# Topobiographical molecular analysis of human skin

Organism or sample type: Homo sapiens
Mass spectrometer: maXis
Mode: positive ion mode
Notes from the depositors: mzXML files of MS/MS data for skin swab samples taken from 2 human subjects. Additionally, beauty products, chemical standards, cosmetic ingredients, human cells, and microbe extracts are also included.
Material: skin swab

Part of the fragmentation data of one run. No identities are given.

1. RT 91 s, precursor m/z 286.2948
- Strong, over 50%: 91.0538,103.0753,125.0946,139.1144,145.1222,173.1490
- Medium, 10 to 50%: 90.0624,121.1009,123.1133,129.0887,149.1348,168.1425,178.9211,197.1852,199.1275,241.0108,265.2494,268.2562

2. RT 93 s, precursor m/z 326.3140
- Strong, over 50%: 285.2784
- Medium, 10 to 50%: 89.0596,267.2664,286.2824,303.2879
- Weak, up to 10%: 109.0967,111.1138,113.1393,117.0872,123.1178,124.1168,137.1326,142.1676,153.1297,165.1551,215.1989,268.2744,313.1967

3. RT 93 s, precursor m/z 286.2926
- Strong, over 50%: 97.0996,103.0734,107.0874,117.0880,135.1160,149.1319,177.1676,205.1944,244.2315,265.2478,268.2581
- Medium, 10 to 50%: 111.1133,159.1302,163.1458,187.1645,205.1680,209.1943,215.2041

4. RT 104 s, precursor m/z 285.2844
- Strong, over 50%: 97.0993,109.1013,111.0784,111.1202,131.1065,135.1164,139.1101,145.1247,149.1283,159.1366,201.1842,229.2145,243.2278
- Medium, 10 to 50%: 103.0747,117.0923,121.0997,187.1654,233.2072

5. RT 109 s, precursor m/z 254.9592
- Strong, over 50%: 101.0561,103.0760,107.0853,128.0593,153.1262,170.0687,201.1821,213.1800,214.9180,215.1979,234.9353,236.9386,239.2333

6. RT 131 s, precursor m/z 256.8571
- Strong, over 50%: 193.1380
- Medium, 10 to 50%: 97.1007,102.0935,104.0763,123.1204,131.0144,143.0889,145.0480,168.0885,194.1428,197.0736,201.1808,205.1396,210.1473,223.8281,237.8760,240.8442,254.9446

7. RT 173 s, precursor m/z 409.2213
- Strong, over 50%: 247.0844
- Medium, 10 to 50%: 248.0875,265.0941,363.2039
- Weak, up to 10%: 97.9643,98.9626,111.0121,113.0266,129.0241,131.0379,134.0309,149.0498,163.0312,195.9672,201.0759,247.0453,266.0977,305.0767

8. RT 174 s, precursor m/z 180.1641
- Strong, over 50%: 107.0691,154.0736,163.1318
- Medium, 10 to 50%: 101.0958,104.0316,110.0474,113.0325,119.0553,126.0439,128.0579,145.0148,163.0252,164.1368,169.0983
- Weak, up to 10%: 109.0761,129.0189,141.0750,145.1235

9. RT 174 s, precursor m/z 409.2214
- Strong, over 50%: 247.0833
- Medium, 10 to 50%: 131.0366,248.0878,265.0942
- Weak, up to 10%: 111.0111,113.0262,129.0209,149.0476,157.0494,167.0578,175.0627,219.0866,237.0976,250.1673,253.2332,259.0720,266.0958,363.2063

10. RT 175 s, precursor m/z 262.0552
- Strong, over 50%: 182.1070
- Medium, 10 to 50%: 163.0267,218.0627
- Weak, up to 10%: 105.0134,111.0175,119.9682,127.0086,136.9189,145.0194,161.0088,175.0621,184.1056,191.0391,192.0078,216.0434,217.0480,219.1033,235.0644

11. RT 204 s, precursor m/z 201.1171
- Strong, over 50%: 101.0598,111.0434,129.0543,143.9976
- Medium, 10 to 50%: 91.0539,101.9476,102.0640,111.0636,119.0814,123.0826,128.9519,130.0551,137.0963,147.0632,156.9877,162.0251,165.9612,183.1505

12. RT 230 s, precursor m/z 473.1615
- Strong, over 50%: 297.0627
- Medium, 10 to 50%: 160.9901,179.0004,180.9953,197.0110,215.0225,279.0535,298.0656
- Weak, up to 10%: 170.9877,180.0104,217.0860,269.0741,280.0541,314.0487,319.0361,353.6825,427.1312,427.1682
